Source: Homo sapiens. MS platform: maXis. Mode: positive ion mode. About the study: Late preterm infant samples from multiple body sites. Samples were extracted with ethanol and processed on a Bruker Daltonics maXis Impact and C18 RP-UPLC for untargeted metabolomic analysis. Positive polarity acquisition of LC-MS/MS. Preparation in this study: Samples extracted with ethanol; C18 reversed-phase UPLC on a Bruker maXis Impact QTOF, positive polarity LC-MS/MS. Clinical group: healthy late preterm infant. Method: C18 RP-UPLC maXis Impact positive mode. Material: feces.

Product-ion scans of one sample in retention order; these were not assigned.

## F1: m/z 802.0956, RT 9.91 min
87.0455   63 / 99.0796   97 / 115.0754   188 / 117.0910   280 / 157.1041   107 / 157.1230   184 / 175.1325   246 / 186.1238   156 / 233.1741   152 / 313.1990   86 /
331.2101   98 / 387.2358   86 / 389.2493   270 / 445.2796   121 / 447.2935   276 / 448.2959   67 / 503.3194   78 / 505.3345   268 / 561.3553   74 / 563.3739   201 /
564.3818   87 / 621.4183   183 / 622.4184   68 / 679.4609   208 / 737.5024   182 / 795.5444   126 / 796.5484   61 / 800.5394   999

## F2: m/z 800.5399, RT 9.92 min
87.0442   143 / 99.0806   87 / 115.0754   195 / 117.0909   293 / 157.1041   82 / 157.1221   111 / 175.1327   207 / 186.1235   68 / 215.1426   52 / 233.1749   130 /
331.2108   79 / 387.2366   83 / 389.2521   216 / 445.2744   83 / 447.2950   206 / 448.2993   66 / 503.3193   58 / 505.3338   194 / 506.3401   62 / 561.3644   58 /
563.3779   200 / 619.4008   52 / 621.4195   136 / 679.4597   142 / 737.4988   122 / 738.5042   54 / 795.5435   76 / 800.5408   999

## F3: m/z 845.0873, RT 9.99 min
99.0794   14 / 115.0754   13 / 117.0914   39 / 157.1032   31 / 175.1323   42 / 186.1231   23 / 215.1417   9 / 233.1746   27 / 244.1647   20 / 273.1925   12 /
313.1964   17 / 331.2085   10 / 389.2527   44 / 390.2518   12 / 447.2895   39 / 448.2955   9 / 505.3382   51 / 563.3732   46 / 564.3828   15 / 621.4188   55 /
622.4257   16 / 679.4631   52 / 680.4656   29 / 737.5063   37 / 738.5062   9 / 795.5411   30 / 843.5729   97 / 845.0842   999

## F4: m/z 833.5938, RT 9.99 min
99.0793   285 / 115.0752   321 / 117.0906   999 / 157.1019   242 / 157.1221   371 / 175.1326   684 / 186.1249   362 / 215.1451   168 / 233.1737   575 / 291.2186   152 /
331.2070   132 / 387.2370   134 / 389.2518   591 / 447.2950   624 / 448.2964   168 / 505.3326   510 / 506.3377   181 / 561.3569   157 / 563.3749   460 / 564.3826   160 /
619.4056   134 / 621.4202   398 / 622.4210   150 / 679.4594   368 / 680.4596   174 / 737.5023   428 / 795.5459   346 / 796.5460   140

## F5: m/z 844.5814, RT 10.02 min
99.0809   16 / 115.0761   19 / 117.0910   47 / 157.1039   29 / 157.1205   23 / 175.1328   41 / 186.1241   45 / 215.1444   20 / 233.1743   34 / 273.1850   14 /
313.1928   15 / 331.2075   21 / 389.2507   45 / 447.2931   59 / 448.2920   17 / 505.3333   49 / 506.3363   25 / 563.3763   53 / 564.3774   16 / 621.4180   50 /
622.4260   14 / 679.4586   57 / 680.4626   19 / 737.5052   43 / 738.5129   19 / 795.5471   31 / 796.5453   14 / 844.5837   999

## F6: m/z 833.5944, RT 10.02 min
99.0805   224 / 115.0762   678 / 117.0912   999 / 157.1036   312 / 157.1221   537 / 175.1330   975 / 186.1243   429 / 233.1750   539 / 291.2161   190 / 313.1964   209 /
331.2070   252 / 389.2508   812 / 445.2760   231 / 447.2934   778 / 448.2965   298 / 505.3314   632 / 506.3370   253 / 561.3597   202 / 563.3766   690 / 619.4044   195 /
621.4192   729 / 622.4221   333 / 679.4620   654 / 680.4656   249 / 737.5058   475 / 738.5039   230 / 795.5454   405 / 796.5505   190

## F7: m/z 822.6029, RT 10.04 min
87.0445   315 / 99.0807   340 / 101.0955   99 / 108.0861   838 / 115.0751   469 / 117.0908   911 / 137.1071   362 / 157.1228   620 / 158.1238   59 / 159.1393   63 /
166.1293   147 / 173.1182   90 / 175.1327   999 / 176.1379   110 / 195.1493   84 / 204.1528   74 / 215.1605   61 / 233.1750   409 / 234.1793   59 / 251.1839   74 /
291.2141   74 / 309.2250   99 / 349.2636   91 / 367.2651   127 / 368.2746   69 / 425.3134   63 / 447.2915   53 / 483.3536   72

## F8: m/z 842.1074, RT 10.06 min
87.0436   264 / 99.0810   257 / 115.0759   297 / 117.0913   821 / 157.1046   563 / 157.1220   474 / 175.1326   999 / 186.1237   476 / 215.1444   278 / 233.1742   461 /
244.1647   248 / 273.1872   236 / 313.1985   204 / 389.2511   659 / 447.2944   792 / 505.3349   830 / 506.3384   274 / 561.3593   178 / 563.3774   891 / 564.3793   240 /
621.4183   714 / 622.4202   247 / 679.4596   729 / 680.4628   192 / 737.5018   588 / 738.5085   304 / 795.5421   438 / 796.5487   263

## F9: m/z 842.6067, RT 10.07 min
99.0806   344 / 115.0752   374 / 117.0906   999 / 157.1037   378 / 157.1209   398 / 175.1325   703 / 186.1252   382 / 215.1519   179 / 233.1747   421 / 244.1670   212 /
313.1990   178 / 331.2062   207 / 389.2492   754 / 445.2813   203 / 447.2921   882 / 448.2977   288 / 505.3339   779 / 506.3441   285 / 563.3763   977 / 564.3799   186 /
621.4196   897 / 622.4259   301 / 679.4581   756 / 680.4651   293 / 737.4984   589 / 738.5029   170 / 795.5437   480 / 796.5466   278

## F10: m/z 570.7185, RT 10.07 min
117.0906   32 / 155.0779   44 / 174.0720   157 / 175.0704   56 / 183.0763   49 / 191.0208   25 / 203.0920   88 / 204.0914   82 / 209.0331   47 / 232.1142   100 /
233.1134   39 / 247.0469   64 / 249.0635   52 / 251.0549   37 / 261.1313   27 / 262.1299   32 / 307.1066   37 / 337.1037   27 / 365.1454   50 / 367.1432   33 /
389.2534   32 / 423.1859   31 / 447.2884   60 / 481.2258   28 / 505.3348   59 / 539.2738   45 / 563.3742   61 / 570.7183   999

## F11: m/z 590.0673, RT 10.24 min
117.0915   40 / 135.1175   33 / 174.0722   75 / 175.0701   34 / 175.1334   47 / 203.0933   117 / 204.0947   38 / 209.0295   26 / 232.1120   60 / 233.1109   61 /
247.0468   35 / 247.2427   74 / 249.0627   70 / 261.1347   27 / 262.1348   31 / 265.2521   63 / 290.1544   30 / 307.1043   49 / 311.2952   67 / 365.1450   25 /
389.2542   35 / 409.2709   30 / 438.7894   26 / 447.2922   64 / 481.2314   24 / 505.3353   53 / 563.3751   67 / 590.0672   999

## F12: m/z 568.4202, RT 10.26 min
59.0521   129 / 79.0652   188 / 87.0454   432 / 99.0802   226 / 101.0608   63 / 108.0871   98 / 115.0752   385 / 117.0917   999 / 118.0916   62 / 137.1075   85 /
157.1209   315 / 159.1395   66 / 175.1330   532 / 233.1739   139 / 247.2439   123 / 282.2762   68 / 299.3006   111 / 309.2293   83 / 310.3097   211 / 311.3104   92 /
337.1046   55

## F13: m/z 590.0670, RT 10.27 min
117.0897   33 / 155.0789   55 / 174.0715   120 / 175.0697   41 / 183.0773   26 / 203.0931   66 / 204.0905   57 / 209.0302   30 / 232.1134   58 / 233.1120   37 /
247.0482   37 / 247.2402   33 / 249.0612   62 / 251.0594   28 / 261.1358   56 / 262.1304   26 / 265.2537   61 / 307.1063   37 / 311.2948   45 / 331.2095   30 /
365.1516   45 / 389.2485   35 / 423.1892   26 / 447.2911   53 / 505.3388   33 / 539.2720   36 / 563.3735   50 / 590.0663   999

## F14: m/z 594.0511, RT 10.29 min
135.1158   98 / 149.1317   120 / 163.1487   103 / 174.0714   209 / 203.0932   138 / 207.0153   90 / 209.0305   115 / 232.1127   151 / 247.0502   112 / 247.2412   314 /
249.0584   127 / 251.0570   108 / 265.2510   234 / 289.0934   87 / 307.1052   148 / 309.0993   84 / 311.2931   323 / 389.2555   99 / 423.1885   110 / 447.2942   102 /
481.2358   109 / 505.3329   147 / 539.2675   123 / 563.3802   135 / 590.3998   351 / 590.7355   999 / 591.0718   451 / 591.4070   238

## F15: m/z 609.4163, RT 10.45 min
99.0806   36 / 115.0760   27 / 117.0905   51 / 155.0791   62 / 174.0727   109 / 175.0695   40 / 175.1336   43 / 191.0205   27 / 203.0924   108 / 232.1143   82 /
233.1124   35 / 249.0617   69 / 251.0580   34 / 261.1333   44 / 307.1028   30 / 365.1467   34 / 389.2519   64 / 409.2698   30 / 423.1860   32 / 438.2885   41 /
447.2906   96 / 503.3170   28 / 505.3362   73 / 539.2660   27 / 563.3792   65 / 564.3802   28 / 597.3113   34 / 609.4142   999

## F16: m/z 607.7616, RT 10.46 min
87.0443   243 / 115.0739   257 / 117.0908   653 / 155.0774   809 / 174.0733   840 / 175.0710   325 / 175.1325   478 / 203.0927   999 / 204.0891   410 / 232.1103   891 /
233.1138   413 / 249.0615   384 / 251.0595   318 / 261.1329   929 / 290.1555   249 / 365.1493   328 / 380.2461   249 / 389.2530   767 / 409.2665   395 / 438.2905   371 /
447.2886   877 / 467.3084   374 / 481.2340   352 / 496.3333   248 / 505.3354   785 / 539.2706   238 / 563.3773   635 / 597.3143   246

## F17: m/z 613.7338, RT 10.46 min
155.0796   196 / 174.0726   710 / 203.0932   401 / 207.0159   216 / 209.0301   264 / 211.0263   187 / 232.1142   416 / 233.1121   221 / 247.0473   262 / 249.0631   399 /
251.0582   173 / 261.1343   250 / 264.2675   160 / 305.0916   162 / 307.1035   355 / 347.1343   228 / 365.1473   331 / 389.2508   182 / 423.1895   171 / 447.2943   282 /
481.2284   300 / 505.3308   305 / 563.3768   359 / 597.3205   192 / 610.0851   635 / 610.4196   999 / 610.7534   269 / 611.0852   210

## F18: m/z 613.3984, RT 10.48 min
174.0717   167 / 175.0708   56 / 203.0930   149 / 207.0165   61 / 209.0311   98 / 232.1131   136 / 247.0461   83 / 249.0620   150 / 251.0582   56 / 261.1357   83 /
305.0872   57 / 307.1049   126 / 313.1954   53 / 365.1432   109 / 367.1421   61 / 389.2523   64 / 423.1881   105 / 447.2919   95 / 481.2326   74 / 505.3368   111 /
539.2712   110 / 563.3790   140 / 597.3149   71 / 609.7493   453 / 610.0825   999 / 610.4194   546 / 610.7524   148 / 611.0861   70

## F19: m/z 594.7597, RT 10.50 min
79.0660   141 / 81.0315   103 / 87.0450   685 / 99.0812   515 / 101.0974   102 / 108.0861   820 / 115.0761   562 / 117.0912   999 / 137.1062   362 / 157.1223   516 /
166.1272   296 / 175.1326   739 / 186.1232   143 / 195.1485   192 / 233.1748   308 / 247.2398   134 / 265.2539   135 / 313.1972   108 / 331.2112   191 / 371.2421   129 /
387.2355   115 / 389.2491   515 / 429.2805   203 / 447.2916   581 / 505.3331   521 / 506.3391   258 / 563.3749   389 / 564.3767   118

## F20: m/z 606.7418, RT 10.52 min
99.0814   255 / 117.0904   556 / 155.0782   368 / 157.1212   246 / 174.0717   999 / 175.0695   470 / 175.1323   328 / 203.0937   743 / 232.1133   851 / 233.1111   381 /
249.0599   420 / 261.1334   440 / 262.1339   376 / 307.1034   350 / 313.1973   263 / 331.2070   398 / 365.1448   297 / 389.2520   692 / 423.1886   286 / 438.2878   380 /
438.7866   288 / 447.2921   786 / 467.3137   475 / 481.2322   254 / 496.3316   480 / 505.3341   678 / 539.2715   349 / 563.3745   594

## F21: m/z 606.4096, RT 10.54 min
117.0901   448 / 155.0784   999 / 174.0714   766 / 175.0703   640 / 203.0920   883 / 204.0943   330 / 232.1140   663 / 233.1126   472 / 249.0607   315 / 261.1353   521 /
262.1357   289 / 290.1555   334 / 351.7276   316 / 365.1432   387 / 380.2498   332 / 389.2511   690 / 409.2697   508 / 423.1907   403 / 438.2896   542 / 447.2947   737 /
467.3147   404 / 496.3296   466 / 496.8319   267 / 505.3334   523 / 506.3410   289 / 539.2714   287 / 563.3766   583 / 564.3768   356

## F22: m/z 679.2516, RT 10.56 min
337.1035   437 / 338.1090   102 / 365.1351   999 / 366.1380   231

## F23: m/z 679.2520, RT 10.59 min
337.1034   530 / 338.1079   101 / 365.1360   999 / 366.1390   263

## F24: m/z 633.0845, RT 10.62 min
115.0754   89 / 155.0776   53 / 174.0735   65 / 203.0942   112 / 209.0315   65 / 232.1101   70 / 236.2367   75 / 247.0456   53 / 249.0646   151 / 250.2513   109 /
252.2679   64 / 262.1323   51 / 264.2671   999 / 265.2744   103 / 282.2815   152 / 309.1021   48 / 365.1453   62 / 423.1972   49 / 424.1962   53 / 481.2332   48 /
563.3737   95 / 618.6178   65 / 621.4124   142 / 629.0920   87 / 629.4293   357 / 629.6887   48 / 629.7679   225 / 630.1029   181

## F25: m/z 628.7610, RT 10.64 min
99.0812   49 / 115.0761   53 / 117.0904   74 / 155.0782   37 / 174.0715   74 / 203.0924   82 / 204.0894   42 / 209.0304   28 / 232.1142   97 / 247.0465   46 /
249.0622   80 / 331.2139   29 / 365.1441   41 / 380.7482   28 / 387.2332   29 / 389.2491   83 / 409.2646   28 / 438.2874   59 / 447.2943   133 / 467.3120   55 /
467.8160   29 / 496.3297   42 / 496.8350   30 / 505.3341   64 / 561.3638   28 / 563.3755   89 / 621.4151   78 / 628.7609   999

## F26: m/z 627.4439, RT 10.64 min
115.0764   188 / 117.0904   259 / 155.0777   259 / 157.1049   203 / 157.1217   234 / 174.0721   612 / 175.0699   266 / 175.1333   373 / 186.1273   202 / 203.0946   399 /
232.1156   328 / 261.1317   331 / 351.2238   213 / 380.2463   225 / 387.2373   179 / 389.2515   307 / 409.2683   387 / 438.2914   215 / 447.2973   466 / 448.2935   180 /
467.3104   368 / 467.8104   203 / 496.3334   269 / 503.3174   189 / 505.3346   376 / 563.3757   459 / 621.4158   455 / 624.0346   999

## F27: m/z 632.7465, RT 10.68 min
155.0782   49 / 174.0716   141 / 203.0928   115 / 209.0310   80 / 211.0256   51 / 232.1119   91 / 247.0466   72 / 249.0603   77 / 250.2533   52 / 264.2685   250 /
265.2712   51 / 282.2793   78 / 307.1018   80 / 365.1441   79 / 367.1457   51 / 423.1912   79 / 447.2925   79 / 505.3353   88 / 539.2693   69 / 563.3748   65 /
564.3827   50 / 597.3145   100 / 621.4243   123 / 622.4208   53 / 629.0957   579 / 629.4294   999 / 629.7646   610 / 630.0986   199

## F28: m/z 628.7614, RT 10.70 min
117.0912   61 / 155.0798   35 / 174.0724   80 / 175.1331   46 / 203.0941   79 / 204.0923   39 / 232.1126   49 / 247.0465   32 / 249.0610   59 / 261.1331   53 /
313.1963   28 / 331.2116   26 / 365.1455   30 / 380.2493   28 / 389.2506   59 / 409.2633   34 / 423.1903   25 / 438.2875   41 / 438.7885   27 / 447.2944   71 /
448.2984   28 / 467.3094   36 / 496.3311   40 / 505.3357   68 / 563.3779   68 / 621.4177   77 / 622.4262   30 / 628.7616   999

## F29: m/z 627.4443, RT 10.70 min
117.0914   525 / 155.0784   326 / 174.0715   942 / 175.0693   366 / 175.1319   404 / 203.0916   726 / 232.1126   513 / 233.1102   314 / 233.1740   256 / 249.0633   345 /
261.1357   319 / 290.1544   254 / 313.1985   427 / 380.2500   417 / 389.2522   590 / 409.2694   451 / 409.7661   280 / 438.2874   399 / 447.2902   999 / 467.3117   541 /
496.3288   266 / 505.3364   701 / 539.2713   259 / 563.3736   750 / 597.3105   300 / 621.4186   710 / 622.4180   275 / 624.0352   666

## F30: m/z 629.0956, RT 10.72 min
117.0913   50 / 155.0785   34 / 157.1030   30 / 174.0721   56 / 175.0700   31 / 175.1314   36 / 203.0911   33 / 204.0918   48 / 209.0319   26 / 232.1138   70 /
249.0630   35 / 261.1351   38 / 307.1035   27 / 313.1977   33 / 371.2402   32 / 380.2471   34 / 389.2500   73 / 409.2652   47 / 438.2853   40 / 447.2926   100 /
448.2950   31 / 467.3102   43 / 496.3351   31 / 505.3346   75 / 539.2674   30 / 563.3770   54 / 621.4173   82 / 629.0962   999

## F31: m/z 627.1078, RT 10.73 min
99.0812   323 / 117.0911   616 / 155.0800   385 / 174.0715   582 / 175.0714   360 / 175.1326   623 / 186.1249   269 / 203.0928   713 / 232.1140   742 / 233.1128   280 /
233.1728   302 / 249.0621   390 / 261.1337   333 / 313.1987   294 / 351.2249   371 / 380.2458   484 / 389.2504   802 / 409.2674   561 / 438.2893   501 / 438.7879   228 /
447.2910   999 / 467.3059   454 / 496.3320   327 / 505.3356   790 / 525.3531   273 / 563.3781   580 / 621.4223   735 / 624.0319   956

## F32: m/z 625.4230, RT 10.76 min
477.9912   41 / 540.0037   114 / 622.0289   999 / 623.0316   222

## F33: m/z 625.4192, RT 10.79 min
477.9904   41 / 540.0051   96 / 558.0164   41 / 622.0282   999 / 623.0308   221

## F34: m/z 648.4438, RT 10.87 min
115.0768   38 / 117.0914   44 / 155.0783   39 / 157.1025   58 / 174.0700   45 / 203.0922   82 / 247.0477   38 / 249.0593   47 / 261.1347   43 / 331.2084   48 /
337.1030   363 / 338.1071   54 / 351.2264   46 / 380.2477   50 / 387.2345   37 / 389.2527   84 / 409.2693   58 / 438.2872   73 / 438.7903   49 / 447.2939   66 /
467.3069   39 / 505.3362   94 / 525.3498   41 / 525.8510   36 / 563.3809   72 / 621.4183   88 / 622.4192   37 / 648.4442   999

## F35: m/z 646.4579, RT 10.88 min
99.0811   333 / 117.0910   719 / 155.0787   380 / 174.0711   288 / 175.1322   667 / 186.1240   258 / 203.0920   421 / 232.1136   459 / 261.1366   377 / 313.1989   310 /
337.1062   999 / 351.2262   297 / 380.2471   337 / 380.7490   281 / 387.2369   339 / 389.2491   620 / 409.2686   487 / 438.2890   429 / 438.7884   677 / 447.2932   815 /
467.3090   839 / 496.3289   408 / 503.3228   282 / 505.3341   627 / 506.3400   257 / 525.3526   314 / 563.3779   444 / 621.4211   735

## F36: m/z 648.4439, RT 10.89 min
117.0918   63 / 174.0720   47 / 175.1339   28 / 203.0910   28 / 232.1132   38 / 249.0622   42 / 313.1995   40 / 331.2096   37 / 337.1049   224 / 338.1058   35 /
351.2271   44 / 380.2465   47 / 389.2495   89 / 409.2662   55 / 429.2811   30 / 438.2877   58 / 438.7935   33 / 447.2919   105 / 448.2999   32 / 467.3087   59 /
496.3364   40 / 505.3362   88 / 525.3549   30 / 554.3701   30 / 563.3792   83 / 621.4193   66 / 622.4263   34 / 648.4435   999

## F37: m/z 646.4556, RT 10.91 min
117.0912   529 / 157.1036   283 / 174.0709   380 / 175.1340   470 / 186.1250   285 / 203.0929   504 / 232.1138   624 / 233.1748   272 / 313.1970   355 / 331.2069   349 /
337.1051   476 / 371.2383   414 / 380.2476   341 / 389.2514   744 / 409.2675   441 / 409.7720   289 / 438.2882   689 / 438.7927   315 / 447.2923   999 / 448.2968   329 /
467.3080   579 / 496.3329   530 / 505.3358   730 / 506.3402   319 / 525.3511   439 / 563.3727   621 / 621.4191   658 / 622.4222   476

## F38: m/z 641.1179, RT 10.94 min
115.0756   253 / 117.0905   767 / 157.1229   314 / 175.1321   466 / 186.1231   287 / 233.1757   331 / 313.1971   369 / 351.2235   242 / 371.2417   321 / 380.2452   587 /
380.7501   215 / 389.2524   732 / 409.2683   567 / 409.7673   254 / 438.2872   623 / 438.7906   369 / 447.2923   999 / 448.2960   218 / 467.3092   522 / 467.8130   282 /
496.3296   451 / 505.3340   849 / 506.3384   222 / 525.3470   252 / 563.3749   574 / 564.3815   267 / 621.4185   451 / 622.4202   218

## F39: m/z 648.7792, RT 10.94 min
117.0906   88 / 157.1056   41 / 157.1206   44 / 174.0713   53 / 175.0707   42 / 175.1320   52 / 203.0945   72 / 232.1146   42 / 249.0625   50 / 313.1967   76 /
331.2100   68 / 337.1055   164 / 351.2231   46 / 380.2445   91 / 389.2517   101 / 409.2683   86 / 438.2884   110 / 447.2933   167 / 467.3095   91 / 467.8113   42 /
496.3325   61 / 505.3361   119 / 554.3754   42 / 563.3744   101 / 564.3852   45 / 621.4172   123 / 622.4209   54 / 648.7791   999

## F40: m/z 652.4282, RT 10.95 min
155.0776   96 / 174.0728   170 / 175.0696   106 / 203.0923   107 / 204.0935   121 / 209.0330   107 / 232.1122   226 / 247.0460   145 / 249.0612   194 / 261.1360   136 /
290.1537   97 / 305.0872   107 / 307.1060   107 / 337.1047   769 / 338.1068   154 / 365.1469   163 / 423.1898   125 / 447.2927   99 / 505.3369   146 / 539.2773   108 /
563.3796   169 / 621.4247   135 / 622.4202   95 / 648.4440   191 / 648.7780   895 / 649.1130   999 / 649.4474   466 / 649.7791   162

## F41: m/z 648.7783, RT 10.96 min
117.0904   91 / 174.0733   73 / 175.0700   48 / 175.1326   63 / 186.1242   55 / 203.0926   55 / 204.0915   47 / 249.0635   64 / 261.1357   44 / 331.2106   50 /
337.1055   198 / 371.2390   47 / 380.2460   75 / 389.2527   140 / 409.2671   106 / 438.2874   101 / 447.2925   184 / 448.2950   49 / 467.3078   74 / 467.8074   46 /
496.3317   60 / 505.3348   119 / 525.3506   53 / 554.3721   46 / 563.3776   118 / 621.4174   123 / 622.4239   56 / 648.7789   999

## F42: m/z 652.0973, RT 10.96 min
117.0919   43 / 174.0720   91 / 175.0684   61 / 203.0938   85 / 209.0320   78 / 232.1118   85 / 247.0497   60 / 249.0634   84 / 261.1354   67 / 307.1049   70 /
337.1049   305 / 338.1086   55 / 365.1469   69 / 447.2932   54 / 481.2394   52 / 505.3351   62 / 539.2673   61 / 563.3757   76 / 621.4206   116 / 648.1117   68 /
648.4435   640 / 648.7783   999 / 649.1119   551 / 649.4465   182 / 649.7836   54

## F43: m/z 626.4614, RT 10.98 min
87.0448   54 / 108.0861   51 / 115.0761   62 / 117.0913   121 / 157.1222   55 / 175.1304   74 / 541.0065   70 / 623.0333   999 / 624.0329   319

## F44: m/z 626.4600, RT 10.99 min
87.0442   90 / 108.0855   46 / 115.0743   78 / 117.0907   183 / 175.1325   99 / 541.0065   101 / 623.0312   999 / 624.0361   233

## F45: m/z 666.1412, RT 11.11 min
99.0813   348 / 115.0771   387 / 117.0916   590 / 157.1222   300 / 175.1328   304 / 186.1255   577 / 232.1137   450 / 233.1769   656 / 249.0668   284 / 313.2019   634 /
371.2443   308 / 380.2433   516 / 387.2377   492 / 389.2488   796 / 409.2687   850 / 429.2829   411 / 438.2872   503 / 438.7892   350 / 445.2739   461 / 447.2923   999 /
448.2957   289 / 467.3130   857 / 496.3324   735 / 496.8312   273 / 505.3354   748 / 561.3650   308 / 563.3824   470 / 621.4182   859

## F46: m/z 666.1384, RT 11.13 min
99.0817   355 / 115.0754   527 / 117.0916   961 / 155.0802   353 / 157.1067   280 / 174.0724   390 / 175.1338   719 / 186.1252   400 / 232.1191   529 / 313.1976   387 /
351.2253   292 / 371.2410   514 / 380.2467   312 / 389.2513   720 / 409.2665   491 / 438.2877   661 / 438.7865   301 / 447.2904   999 / 467.3112   437 / 496.3316   483 /
496.8274   437 / 503.3151   288 / 505.3311   781 / 506.3397   294 / 554.3709   340 / 563.3759   730 / 564.3819   318 / 621.4172   885

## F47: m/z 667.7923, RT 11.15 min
117.0907   63 / 157.1234   31 / 174.0725   47 / 175.1317   56 / 186.1248   42 / 203.0935   39 / 204.0889   29 / 232.1149   32 / 244.1674   29 / 313.1981   35 /
331.2067   34 / 351.2255   34 / 371.2461   40 / 380.2482   38 / 389.2491   90 / 409.2681   73 / 409.7724   45 / 438.2896   84 / 438.7938   64 / 447.2942   87 /
467.3110   56 / 496.3318   80 / 496.8321   42 / 505.3360   105 / 525.3494   41 / 563.3767   99 / 621.4188   95 / 667.7909   999

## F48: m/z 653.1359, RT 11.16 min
87.0452   69 / 99.0816   50 / 101.0959   41 / 108.0861   221 / 115.0764   124 / 117.0907   196 / 137.1070   128 / 157.1230   151 / 166.1287   62 / 175.1335   245 /
186.1206   61 / 195.1463   42 / 233.1738   157 / 337.1051   999 / 338.1104   145 / 389.2538   118 / 447.2953   107 / 503.3233   40 / 505.3367   120 / 561.3643   41 /
563.3742   86 / 621.4216   70 / 622.4166   45

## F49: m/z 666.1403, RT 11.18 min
99.0803   349 / 115.0755   413 / 117.0908   767 / 157.1022   294 / 174.0714   335 / 175.1324   598 / 186.1266   303 / 232.1135   412 / 233.1748   344 / 261.1353   339 /
313.1983   323 / 331.2102   413 / 351.2281   478 / 380.2466   442 / 380.7486   280 / 389.2508   704 / 409.2671   634 / 409.7653   442 / 438.2892   681 / 438.7912   347 /
447.2925   999 / 467.3099   513 / 467.8095   453 / 496.3332   546 / 505.3358   671 / 525.3511   361 / 563.3759   692 / 621.4182   852

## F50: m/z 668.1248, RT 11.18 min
117.0913   123 / 174.0736   66 / 175.1336   64 / 186.1229   63 / 232.1133   41 / 313.1968   49 / 331.2113   52 / 351.2231   51 / 371.2422   49 / 380.2456   81 /
389.2523   137 / 409.2673   103 / 409.7702   45 / 438.2872   136 / 438.7892   76 / 447.2928   163 / 467.3087   68 / 467.8098   63 / 496.3284   66 / 505.3330   131 /
506.3407   40 / 525.3502   39 / 554.3705   60 / 563.3762   95 / 564.3828   41 / 621.4158   113 / 622.4254   41 / 668.1254   999

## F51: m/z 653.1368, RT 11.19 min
87.0471   126 / 99.0820   106 / 108.0859   392 / 115.0758   61 / 117.0910   357 / 137.1073   126 / 157.1225   256 / 166.1271   137 / 175.1327   331 / 177.1190   74 /
186.1243   97 / 195.1500   124 / 215.1448   52 / 231.1623   61 / 233.1750   258 / 291.2153   60 / 313.1965   52 / 331.2112   67 / 337.1045   999 / 338.1092   281 /
371.2414   50 / 389.2528   127 / 447.2905   236 / 505.3322   113 / 561.3614   44 / 563.3735   121 / 564.3672   48 / 621.4293   82
